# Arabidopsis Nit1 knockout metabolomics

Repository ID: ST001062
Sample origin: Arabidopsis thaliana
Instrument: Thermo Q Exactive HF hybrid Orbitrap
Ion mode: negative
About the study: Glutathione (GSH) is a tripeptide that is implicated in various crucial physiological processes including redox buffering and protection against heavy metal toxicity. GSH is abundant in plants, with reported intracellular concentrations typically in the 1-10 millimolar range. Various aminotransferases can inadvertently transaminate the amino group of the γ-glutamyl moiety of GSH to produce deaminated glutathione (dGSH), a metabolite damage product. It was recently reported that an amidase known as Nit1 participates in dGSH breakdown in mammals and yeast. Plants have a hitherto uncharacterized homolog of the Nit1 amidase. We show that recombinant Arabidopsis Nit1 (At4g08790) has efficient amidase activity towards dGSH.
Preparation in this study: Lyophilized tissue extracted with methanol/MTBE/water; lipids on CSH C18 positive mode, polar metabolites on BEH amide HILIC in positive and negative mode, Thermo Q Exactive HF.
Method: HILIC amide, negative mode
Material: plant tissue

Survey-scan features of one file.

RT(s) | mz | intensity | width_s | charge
260 | 467.111 | 4.3e5 | 3 | -
260 | 294.688 | 4.3e5 | 2 | -
260 | 206.789 | 4.0e5 | 4 | -
260 | 296.686 | 3.5e5 | 2 | -
260 | 395.976 | 3.4e5 | 3 | -
260 | 96.782 | 3.2e5 | 4 | -
260 | 252.737 | 2.9e5 | 2 | -
261 | 119.049 | 4.9e5 | 5 | -
261 | 399.057 | 3.7e5 | 5 | -
261 | 465.077 | 3.0e5 | 4 | -
261 | 548.150 | 3.8e5 | 6 | -
262 | 180.812 | 3.9e5 | 8 | -
263 | 100.003 | 1.6e6 | 2 | -
263 | 417.141 | 4.5e6 | 6 | 1
263 | 89.023 | 2.2e6 | 4 | -
263 | 345.119 | 1.6e6 | 4 | 1
263 | 297.101 | 4.7e5 | 4 | -
263 | 319.130 | 3.7e5 | 5 | -
263 | 259.119 | 3.4e5 | 5 | -
263 | 299.114 | 3.0e5 | 4 | -
263 | 338.089 | 2.8e5 | 4 | -
264 | 295.103 | 5.2e5 | 5 | -
264 | 132.867 | 8.9e5 | 3 | -
266 | 61.986 | 3.9e5 | 6 | -
266 | 309.119 | 3.3e5 | 7 | -
266 | 132.867 | 1.0e6 | 2 | -
266 | 521.203 | 9.7e5 | 5 | 1
266 | 567.209 | 3.0e5 | 9 | -
266 | 584.199 | 2.8e5 | 6 | 1
267 | 209.066 | 1.2e6 | 8 | 1
267 | 163.060 | 6.4e5 | 18 | -
267 | 85.028 | 1.6e6 | 2 | -
267 | 91.002 | 2.0e6 | 10 | 1
268 | 135.050 | 3.8e5 | 7 | -
268 | 100.932 | 8.9e5 | 3 | -
268 | 83.013 | 8.1e5 | 3 | -
268 | 186.113 | 2.8e5 | 19 | -
269 | 89.023 | 2.2e6 | 9 | -
269 | 147.065 | 2.0e6 | 7 | -
269 | 444.137 | 1.9e6 | 12 | 1
269 | 100.003 | 1.3e6 | 17 | 1
269 | 309.083 | 1.2e6 | 6 | 1
269 | 132.867 | 1.1e6 | 7 | -
269 | 197.807 | 9.7e5 | 2 | -
269 | 104.006 | 5.9e5 | 12 | -
269 | 353.859 | 5.1e5 | 3 | -
269 | 199.804 | 4.3e5 | 3 | -
269 | 349.151 | 3.2e5 | 6 | 1
269 | 297.102 | 2.8e5 | 5 | -
269 | 160.061 | 1.7e6 | 4 | 1
269 | 142.050 | 1.3e6 | 5 | 1
269 | 98.024 | 3.2e5 | 5 | -
270 | 71.013 | 1.5e6 | 4 | -
270 | 146.938 | 3.1e5 | 18 | -
272 | 565.193 | 6.1e5 | 5 | 1
272 | 101.023 | 5.8e5 | 4 | -
272 | 72.992 | 9.3e5 | 6 | -
272 | 299.077 | 3.2e5 | 5 | 1
272 | 280.083 | 3.2e5 | 7 | 1
274 | 100.932 | 6.9e5 | 4 | -
274 | 581.188 | 2.8e5 | 4 | -
275 | 311.135 | 3.7e6 | 7 | 1
275 | 91.002 | 1.8e6 | 10 | -
275 | 323.098 | 1.5e6 | 5 | 1
275 | 146.965 | 5.5e5 | 9 | -
275 | 137.023 | 3.3e5 | 5 | -
275 | 291.072 | 9.5e5 | 13 | 1
275 | 134.864 | 7.8e5 | 20 | -
275 | 211.028 | 7.6e5 | 3 | -
275 | 162.838 | 7.0e5 | 15 | -
275 | 214.880 | 6.2e5 | 9 | -
275 | 136.862 | 3.7e5 | 18 | -
275 | 357.119 | 3.5e5 | 9 | 1
275 | 190.928 | 3.3e5 | 17 | -
276 | 132.867 | 1.2e6 | 9 | -
276 | 187.860 | 9.6e5 | 11 | -
276 | 195.810 | 8.4e5 | 6 | -
276 | 160.841 | 7.8e5 | 16 | -
276 | 351.862 | 4.2e5 | 13 | -
276 | 315.885 | 3.9e5 | 5 | -
276 | 338.089 | 2.9e5 | 5 | -
276 | 72.992 | 9.5e5 | 14 | -
276 | 322.093 | 7.2e5 | 11 | -
276 | 189.857 | 6.1e5 | 9 | -
277 | 167.055 | 2.5e6 | 5 | 1
278 | 181.017 | 4.6e5 | 5 | -
278 | 239.077 | 2.0e6 | 5 | 1
278 | 325.114 | 1.5e6 | 8 | 1
278 | 89.023 | 1.2e6 | 8 | -
279 | 83.013 | 3.3e6 | 7 | 1
279 | 255.054 | 4.5e5 | 3 | -
279 | 208.985 | 1.9e6 | 6 | 1
279 | 73.028 | 1.3e6 | 6 | -
279 | 163.006 | 9.2e5 | 3 | -
279 | 116.927 | 8.5e5 | 6 | -
279 | 279.055 | 6.2e5 | 3 | -
279 | 127.003 | 6.1e5 | 7 | -
279 | 321.064 | 6.1e5 | 3 | -
279 | 189.003 | 4.8e5 | 4 | -
279 | 130.997 | 4.6e5 | 3 | -
279 | 88.987 | 4.4e5 | 6 | -
279 | 309.102 | 4.2e5 | 3 | -
279 | 67.018 | 4.1e5 | 4 | -
279 | 166.995 | 3.5e5 | 4 | -
279 | 155.034 | 3.5e5 | 6 | -
279 | 359.099 | 3.3e5 | 4 | -
279 | 297.102 | 3.2e5 | 2 | -
279 | 418.136 | 3.0e5 | 4 | -
279 | 381.083 | 3.0e5 | 2 | -
279 | 154.014 | 2.9e5 | 5 | -
279 | 289.020 | 2.8e5 | 5 | -
280 | 430.121 | 3.9e6 | 3 | 1
280 | 122.975 | 3.7e6 | 3 | -
280 | 391.033 | 3.0e6 | 3 | 1
280 | 101.023 | 2.5e6 | 7 | -
280 | 385.151 | 2.3e6 | 3 | 1
280 | 147.029 | 2.2e6 | 5 | 1
280 | 124.987 | 1.4e6 | 4 | -
280 | 87.007 | 1.3e6 | 5 | -
280 | 115.002 | 1.3e6 | 7 | -
280 | 390.037 | 1.1e6 | 3 | -
280 | 117.018 | 1.1e6 | 8 | -
280 | 287.004 | 1.0e6 | 3 | -
280 | 275.041 | 9.7e5 | 4 | 1
280 | 100.932 | 8.2e5 | 12 | -
280 | 400.945 | 8.0e5 | 4 | -
280 | 63.503 | 7.2e5 | 8 | -
280 | 86.756 | 6.1e5 | 4 | -
280 | 315.003 | 4.6e5 | 6 | -
280 | 194.045 | 4.3e5 | 3 | -
280 | 447.959 | 4.2e5 | 2 | -
280 | 517.212 | 3.4e5 | 2 | -
280 | 63.505 | 3.3e5 | 11 | -
280 | 355.035 | 3.3e5 | 3 | -
280 | 68.997 | 3.2e5 | 7 | -
280 | 749.535 | 3.2e5 | 3 | -
280 | 503.196 | 2.9e5 | 4 | -
280 | 331.948 | 2.8e5 | 4 | -
280 | 170.993 | 2.8e5 | 3 | -
281 | 322.078 | 6.2e5 | 6 | -
281 | 259.119 | 3.8e5 | 5 | -
281 | 130.050 | 8.8e5 | 4 | 1
281 | 96.959 | 8.7e5 | 6 | -
282 | 99.025 | 2.8e5 | 7 | -
282 | 476.069 | 5.4e5 | 6 | -
282 | 226.931 | 4.2e5 | 3 | -
282 | 140.985 | 4.2e5 | 5 | -
282 | 151.006 | 3.8e5 | 3 | -
282 | 476.077 | 3.8e5 | 6 | -
282 | 414.104 | 1.1e6 | 6 | 1
282 | 281.088 | 8.0e5 | 8 | -
282 | 521.203 | 6.7e5 | 3 | 1
282 | 122.024 | 4.4e5 | 4 | -
282 | 172.969 | 3.1e5 | 6 | -
283 | 115.069 | 1.3e6 | 4 | -
283 | 284.078 | 3.5e5 | 6 | -
283 | 88.039 | 2.9e5 | 4 | -
284 | 237.040 | 3.5e6 | 4 | 1
284 | 330.083 | 9.3e5 | 7 | 1
284 | 399.094 | 5.3e5 | 4 | -
284 | 315.885 | 5.1e5 | 4 | -
284 | 347.099 | 4.0e5 | 5 | -
284 | 396.094 | 3.4e5 | 4 | -
284 | 301.093 | 3.1e5 | 3 | -
284 | 222.077 | 1.9e6 | 6 | 1
284 | 91.002 | 1.8e6 | 2 | -
284 | 119.027 | 7.4e5 | 8 | -
284 | 353.859 | 6.6e5 | 2 | -
284 | 351.861 | 6.2e5 | 2 | -
284 | 163.024 | 5.9e5 | 21 | -
284 | 197.807 | 4.8e5 | 2 | -
284 | 458.153 | 4.6e5 | 3 | 1
284 | 369.119 | 4.3e5 | 3 | -
284 | 162.838 | 4.0e5 | 5 | -
284 | 119.030 | 3.5e5 | 8 | -
284 | 305.088 | 3.1e5 | 5 | -
284 | 480.101 | 3.1e5 | 2 | -
284 | 317.882 | 3.1e5 | 2 | -
285 | 194.996 | 8.2e5 | 4 | -
285 | 214.880 | 3.9e5 | 4 | -
286 | 243.062 | 2.3e6 | 5 | 1
286 | 197.056 | 1.3e6 | 3 | 1
286 | 625.215 | 8.2e5 | 3 | 1
286 | 345.119 | 7.8e5 | 5 | 1
286 | 306.058 | 5.4e5 | 2 | -
286 | 565.193 | 4.0e5 | 3 | -
286 | 356.029 | 3.9e5 | 2 | -
286 | 165.076 | 3.4e5 | 4 | -
286 | 393.177 | 3.2e5 | 5 | -
287 | 312.095 | 1.3e6 | 5 | 1
287 | 101.023 | 1.2e6 | 4 | -
287 | 304.068 | 1.2e6 | 7 | 1
287 | 100.003 | 1.1e6 | 5 | -
287 | 289.068 | 7.9e5 | 5 | 1
287 | 371.065 | 4.9e5 | 4 | -
287 | 164.001 | 4.7e5 | 4 | -
287 | 158.045 | 2.9e5 | 6 | -
287 | 325.078 | 4.0e5 | 5 | -
287 | 210.983 | 4.5e5 | 4 | -
288 | 147.065 | 2.6e6 | 4 | -
288 | 179.038 | 1.2e6 | 12 | 1
288 | 173.000 | 4.0e5 | 6 | -
289 | 103.002 | 1.4e6 | 4 | -
289 | 133.050 | 9.4e5 | 11 | -
289 | 287.005 | 6.4e5 | 7 | 1
289 | 173.001 | 3.9e5 | 5 | -
289 | 327.130 | 3.5e5 | 6 | -
289 | 179.055 | 7.2e5 | 6 | 1
289 | 331.104 | 4.2e5 | 8 | 1
290 | 101.023 | 1.4e6 | 8 | 1
290 | 379.125 | 5.2e5 | 7 | 1
290 | 149.045 | 4.1e5 | 6 | -
290 | 228.083 | 3.4e5 | 10 | -
290 | 339.105 | 2.8e5 | 7 | -
290 | 89.023 | 9.1e5 | 6 | -
290 | 121.028 | 8.9e5 | 2 | -
291 | 91.002 | 2.0e6 | 10 | -
291 | 385.151 | 1.8e6 | 5 | 1
291 | 444.137 | 1.5e6 | 3 | 1
291 | 433.208 | 4.4e5 | 10 | 1
291 | 154.998 | 3.4e5 | 8 | -
292 | 311.135 | 2.0e6 | 6 | 1
292 | 83.013 | 1.1e6 | 12 | -
292 | 115.002 | 8.3e5 | 2 | 1
292 | 263.041 | 7.5e5 | 7 | 1
292 | 211.093 | 4.3e5 | 7 | -
292 | 184.074 | 3.4e5 | 8 | -
292 | 449.203 | 3.3e5 | 10 | -
292 | 172.965 | 3.1e5 | 2 | -
293 | 335.135 | 2.9e5 | 5 | -
293 | 551.178 | 1.7e6 | 6 | -
294 | 85.028 | 2.4e6 | 4 | -
294 | 291.072 | 2.1e6 | 3 | 1
294 | 115.002 | 1.1e6 | 1 | -
294 | 321.083 | 8.5e5 | 9 | -
294 | 161.081 | 5.0e5 | 10 | -
294 | 174.016 | 4.5e5 | 8 | -
294 | 143.001 | 4.0e5 | 3 | -
294 | 73.028 | 3.9e5 | 7 | -
294 | 170.993 | 3.5e5 | 7 | -
294 | 213.040 | 3.0e5 | 3 | -
295 | 173.045 | 9.6e5 | 8 | -
295 | 173.001 | 3.1e5 | 4 | -
296 | 117.018 | 3.2e6 | 4 | -
296 | 577.157 | 3.1e6 | 4 | 1
296 | 115.002 | 1.1e6 | 7 | -
296 | 100.003 | 8.6e5 | 9 | -
296 | 469.081 | 5.2e5 | 3 | 1
296 | 175.060 | 4.9e5 | 12 | -
296 | 352.104 | 4.8e5 | 10 | 1
296 | 640.153 | 3.1e5 | 3 | 1
297 | 103.002 | 3.9e6 | 3 | 1
297 | 89.023 | 2.6e6 | 4 | -
297 | 429.068 | 7.7e5 | 3 | 1
298 | 189.003 | 4.4e6 | 3 | 1
298 | 416.106 | 2.5e6 | 4 | 1
298 | 161.008 | 1.5e6 | 4 | 1
298 | 224.023 | 7.6e5 | 11 | -
298 | 372.006 | 5.9e5 | 3 | -
298 | 162.967 | 5.5e5 | 2 | -
298 | 72.992 | 5.5e5 | 16 | -
298 | 381.031 | 4.5e5 | 3 | -
298 | 117.978 | 3.8e5 | 5 | -
298 | 581.188 | 3.3e5 | 6 | -
298 | 379.016 | 3.2e5 | 2 | -
298 | 117.018 | 2.8e6 | 3 | 1
298 | 324.945 | 1.4e6 | 2 | -
298 | 430.121 | 7.9e5 | 3 | 1
298 | 165.076 | 5.9e5 | 5 | 1
298 | 351.981 | 4.5e5 | 2 | -
298 | 88.499 | 3.5e5 | 4 | -
298 | 341.996 | 1.2e6 | 4 | 1
298 | 323.986 | 4.0e5 | 4 | -
299 | 611.199 | 4.4e5 | 3 | 1
299 | 454.049 | 3.5e5 | 4 | -
299 | 71.013 | 1.8e6 | 10 | -
299 | 85.028 | 1.5e6 | 5 | -
299 | 383.110 | 3.3e5 | 8 | -
299 | 395.193 | 3.1e5 | 5 | -
299 | 309.119 | 3.1e5 | 6 | -
300 | 339.093 | 1.3e6 | 3 | 1
300 | 371.065 | 4.7e5 | 5 | -
300 | 321.083 | 3.1e5 | 2 | -
300 | 325.078 | 3.0e5 | 3 | -
300 | 337.104 | 3.0e5 | 9 | -
301 | 625.215 | 8.4e5 | 3 | 1
301 | 119.027 | 4.2e5 | 3 | -
301 | 91.002 | 2.0e6 | 18 | 1
302 | 112.987 | 2.6e6 | 3 | -
303 | 103.002 | 3.0e6 | 5 | -
303 | 292.031 | 5.8e5 | 12 | 1
303 | 83.013 | 5.8e5 | 2 | -
303 | 355.104 | 4.3e5 | 5 | 1
303 | 87.007 | 2.1e6 | 3 | -
303 | 551.178 | 1.9e6 | 3 | 1
303 | 85.028 | 1.5e6 | 11 | -
303 | 184.061 | 4.1e5 | 6 | -
303 | 614.174 | 2.9e5 | 3 | 1
303 | 411.203 | 2.8e5 | 4 | 1
305 | 103.002 | 3.1e6 | 5 | 1
305 | 132.867 | 1.1e6 | 3 | -
305 | 242.015 | 7.6e5 | 12 | 1
305 | 224.005 | 6.6e5 | 11 | -
305 | 101.023 | 6.3e5 | 16 | -
305 | 134.864 | 6.0e5 | 9 | -
305 | 433.208 | 4.3e5 | 7 | 1
305 | 205.994 | 3.6e5 | 10 | -
305 | 146.965 | 3.5e5 | 4 | -
305 | 399.170 | 4.1e6 | 5 | 1
305 | 112.987 | 3.0e6 | 7 | -
305 | 156.066 | 1.7e6 | 4 | 1
305 | 277.020 | 1.6e6 | 4 | 1
305 | 318.120 | 1.4e6 | 4 | 1
305 | 145.013 | 1.4e6 | 6 | -
305 | 75.007 | 1.3e6 | 3 | -
305 | 381.115 | 1.1e6 | 3 | 1
305 | 89.023 | 7.9e5 | 5 | -
305 | 379.125 | 5.0e5 | 5 | 1
305 | 416.160 | 4.4e5 | 4 | 1
305 | 114.055 | 4.4e5 | 5 | -
305 | 581.189 | 3.9e5 | 5 | 1
305 | 354.096 | 3.8e5 | 3 | -
305 | 422.131 | 3.8e5 | 3 | 1
305 | 214.996 | 3.4e5 | 9 | -
305 | 136.862 | 2.8e5 | 6 | -
306 | 577.157 | 2.6e6 | 3 | 1
306 | 640.153 | 8.3e5 | 3 | 1
306 | 353.109 | 2.8e5 | 4 | -
306 | 406.136 | 5.1e5 | 4 | 1
307 | 96.959 | 3.6e5 | 1 | -
308 | 241.899 | 4.4e5 | 5 | -
308 | 297.119 | 2.8e6 | 4 | 1
308 | 261.025 | 1.8e6 | 6 | 1
308 | 414.104 | 3.1e5 | 4 | -
309 | 319.031 | 5.8e5 | 4 | 1
309 | 197.807 | 1.4e6 | 8 | -
309 | 195.810 | 1.0e6 | 2 | -
309 | 162.838 | 7.8e5 | 8 | -
309 | 199.804 | 6.6e5 | 2 | -
309 | 542.051 | 6.4e5 | 2 | -
309 | 281.070 | 4.8e5 | 5 | -
309 | 476.881 | 4.0e5 | 4 | -
309 | 477.264 | 3.3e5 | 8 | -
309 | 115.523 | 3.3e5 | 2 | -
310 | 421.165 | 6.1e5 | 3 | 1
311 | 112.987 | 1.8e6 | 13 | -
311 | 239.077 | 7.3e5 | 5 | 1
311 | 165.076 | 3.7e5 | 9 | -
312 | 487.125 | 1.7e6 | 3 | 1
312 | 71.013 | 9.6e5 | 9 | -
312 | 324.109 | 2.8e5 | 5 | -
312 | 129.018 | 3.5e6 | 4 | -
312 | 301.020 | 8.3e5 | 4 | -
312 | 457.208 | 6.4e5 | 3 | 1
312 | 208.028 | 2.9e5 | 3 | -
312 | 250.075 | 2.8e5 | 4 | -
313 | 311.135 | 5.0e5 | 6 | 1
313 | 421.042 | 3.5e5 | 4 | -
313 | 209.066 | 3.5e5 | 6 | -
314 | 91.002 | 1.9e6 | 7 | 1
314 | 322.093 | 8.3e5 | 6 | 1
314 | 87.007 | 1.7e6 | 5 | -
315 | 496.075 | 3.6e5 | 3 | -
315 | 236.005 | 4.6e6 | 24 | -
315 | 297.119 | 4.6e6 | 5 | 1
315 | 315.885 | 1.3e6 | 4 | -
315 | 160.841 | 1.1e6 | 12 | -
315 | 395.192 | 9.5e5 | 5 | 1
315 | 317.882 | 9.0e5 | 2 | -
315 | 98.955 | 4.6e5 | 3 | -
315 | 134.894 | 3.8e5 | 4 | -
315 | 164.835 | 3.2e5 | 11 | -
316 | 299.985 | 3.3e6 | 3 | 1
316 | 119.266 | 2.4e6 | 3 | -
316 | 119.269 | 1.2e6 | 3 | -
316 | 320.959 | 7.5e5 | 3 | -
316 | 95.951 | 7.5e5 | 3 | -
316 | 446.046 | 6.4e5 | 4 | 1
316 | 119.517 | 4.9e5 | 3 | -
316 | 379.943 | 4.6e5 | 3 | -
316 | 63.503 | 3.4e5 | 23 | -
316 | 575.032 | 2.9e5 | 3 | -
316 | 144.922 | 2.8e5 | 23 | -
316 | 100.932 | 7.9e5 | 14 | -
316 | 169.040 | 6.9e5 | 3 | 1
316 | 223.028 | 4.9e5 | 3 | -
317 | 315.012 | 1.0e6 | 3 | -
317 | 241.002 | 8.7e5 | 3 | -
317 | 256.020 | 8.1e5 | 23 | -
317 | 185.017 | 5.0e5 | 4 | -
317 | 474.080 | 4.6e5 | 2 | 1
317 | 194.927 | 4.2e5 | 4 | -
317 | 237.008 | 3.1e5 | 23 | -
318 | 187.860 | 2.0e6 | 16 | -
318 | 214.880 | 1.4e6 | 7 | -
318 | 189.857 | 1.2e6 | 16 | -
318 | 216.877 | 4.8e5 | 6 | -
318 | 475.146 | 3.0e5 | 7 | -
318 | 96.959 | 2.1e6 | 4 | -
318 | 351.861 | 7.4e5 | 6 | 1
